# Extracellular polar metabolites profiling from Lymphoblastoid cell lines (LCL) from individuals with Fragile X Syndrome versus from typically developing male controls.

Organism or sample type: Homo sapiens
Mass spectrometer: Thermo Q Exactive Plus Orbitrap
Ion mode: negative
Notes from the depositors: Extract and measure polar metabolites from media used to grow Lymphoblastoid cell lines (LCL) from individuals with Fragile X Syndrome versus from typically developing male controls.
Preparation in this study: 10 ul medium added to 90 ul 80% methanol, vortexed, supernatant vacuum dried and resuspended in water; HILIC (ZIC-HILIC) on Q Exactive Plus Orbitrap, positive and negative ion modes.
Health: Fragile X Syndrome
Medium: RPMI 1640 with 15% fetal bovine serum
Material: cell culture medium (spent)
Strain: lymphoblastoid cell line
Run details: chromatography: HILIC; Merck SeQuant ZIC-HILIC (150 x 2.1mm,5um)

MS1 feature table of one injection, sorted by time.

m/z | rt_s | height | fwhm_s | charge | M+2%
178.061 | 327 | 2.0e5 | 11 | - | -
203.093 | 327 | 1.8e5 | 11 | - | -
113.034 | 327 | 1.8e5 | 17 | - | -
164.082 | 327 | 1.8e5 | 10 | - | -
176.046 | 327 | 1.8e5 | 11 | - | -
317.101 | 327 | 1.7e5 | 9 | 1 | -
143.035 | 327 | 1.6e5 | 7 | - | -
182.046 | 327 | 1.6e5 | 9 | - | -
151.061 | 327 | 1.6e5 | 10 | - | -
205.159 | 327 | 1.5e5 | 20 | - | -
251.105 | 327 | 1.5e5 | 10 | - | -
224.094 | 327 | 1.4e5 | 11 | - | -
213.077 | 327 | 1.4e5 | 9 | - | -
176.057 | 327 | 1.3e5 | 7 | - | -
188.093 | 327 | 1.2e5 | 11 | - | -
76.003 | 327 | 1.2e5 | 11 | - | -
187.097 | 327 | 1.1e5 | 10 | - | -
267.100 | 327 | 1.1e5 | 8 | - | -
240.100 | 327 | 1.1e5 | 4 | - | -
148.062 | 327 | 1.1e5 | 11 | - | -
222.078 | 327 | 1.0e5 | 4 | - | -
279.084 | 327 | 9.4e4 | 4 | - | -
221.067 | 327 | 8.4e4 | 4 | - | -
117.044 | 327 | 8.3e4 | 10 | - | -
169.097 | 327 | 8.2e4 | 10 | - | -
281.115 | 327 | 8.0e4 | 4 | - | -
231.088 | 327 | 7.5e4 | 4 | - | -
243.063 | 327 | 7.2e4 | 4 | - | -
294.111 | 327 | 7.2e4 | 4 | - | -
236.078 | 327 | 7.1e4 | 4 | - | -
256.094 | 327 | 6.9e4 | 7 | - | -
160.892 | 327 | 6.6e4 | 6 | - | -
222.063 | 327 | 6.5e4 | 4 | - | -
250.084 | 327 | 6.4e4 | 7 | - | -
229.120 | 327 | 6.0e4 | 4 | - | -
339.927 | 327 | 5.5e4 | 9 | - | -
234.099 | 327 | 5.3e4 | 11 | - | -
224.068 | 327 | 5.1e4 | 4 | - | -
256.084 | 327 | 5.0e4 | 4 | - | -
316.921 | 327 | 4.8e4 | 10 | - | -
280.095 | 327 | 4.8e4 | 14 | - | -
247.073 | 327 | 4.7e4 | 4 | - | -
242.080 | 327 | 4.7e4 | 4 | - | -
335.137 | 327 | 4.7e4 | 7 | - | -
396.976 | 327 | 4.7e4 | 10 | - | -
401.899 | 327 | 4.5e4 | 13 | - | -
241.181 | 327 | 4.5e4 | 6 | - | -
298.106 | 327 | 4.5e4 | 4 | - | -
234.063 | 327 | 4.5e4 | 4 | - | -
313.994 | 327 | 4.4e4 | 9 | - | -
269.079 | 327 | 4.4e4 | 4 | - | -
279.111 | 327 | 4.3e4 | 4 | - | -
272.883 | 328 | 9.0e4 | 19 | - | -
248.007 | 328 | 8.6e4 | 4 | - | -
201.089 | 328 | 8.4e4 | 6 | - | -
181.036 | 328 | 7.8e4 | 9 | - | -
141.066 | 328 | 7.7e4 | 9 | - | -
199.073 | 329 | 1.1e5 | 11 | - | -
132.090 | 329 | 9.8e4 | 10 | - | -
143.070 | 329 | 9.4e4 | 10 | - | -
131.083 | 329 | 7.8e4 | 7 | - | -
238.073 | 329 | 5.9e4 | 7 | - | -
259.095 | 329 | 5.5e4 | 6 | - | -
265.121 | 329 | 4.6e4 | 10 | - | -
151.050 | 331 | 1.1e5 | 10 | - | -
180.988 | 331 | 9.9e4 | 17 | - | -
334.095 | 331 | 8.9e4 | 13 | 1 | -
100.984 | 331 | 8.6e4 | 7 | - | -
217.072 | 331 | 7.5e4 | 7 | - | -
227.093 | 331 | 5.8e4 | 9 | - | -
254.105 | 331 | 5.8e4 | 9 | - | -
235.170 | 331 | 4.7e4 | 4 | - | -
364.037 | 331 | 6.6e4 | 7 | - | -
312.938 | 331 | 4.8e4 | 6 | - | -
88.996 | 332 | 2.6e5 | 9 | - | -
90.932 | 332 | 1.4e5 | 17 | - | -
135.970 | 332 | 1.0e5 | 7 | - | -
260.115 | 332 | 4.9e4 | 4 | - | -
245.111 | 332 | 4.6e4 | 14 | - | -
233.154 | 332 | 4.4e4 | 6 | - | -
342.097 | 334 | 3.9e5 | 19 | 2 | -
117.927 | 334 | 2.8e5 | 17 | - | -
128.047 | 334 | 1.9e5 | 6 | - | -
128.017 | 334 | 1.7e5 | 6 | - | -
112.984 | 334 | 1.2e5 | 13 | - | -
153.029 | 334 | 1.2e5 | 13 | - | -
157.086 | 334 | 1.1e5 | 14 | - | -
319.598 | 334 | 1.1e5 | 11 | - | -
162.030 | 334 | 1.0e5 | 10 | - | -
339.095 | 334 | 6.1e4 | 4 | - | -
240.870 | 334 | 6.0e4 | 7 | - | -
273.883 | 334 | 4.8e4 | 4 | - | -
333.091 | 334 | 3.6e5 | 17 | - | -
143.107 | 335 | 3.1e5 | 119 | - | -
100.039 | 335 | 1.9e5 | 18 | - | -
195.905 | 335 | 1.8e5 | 16 | - | -
244.084 | 335 | 1.0e5 | 7 | - | -
227.068 | 335 | 8.0e4 | 7 | - | -
281.064 | 335 | 7.9e4 | 17 | - | -
446.059 | 335 | 5.9e4 | 17 | - | -
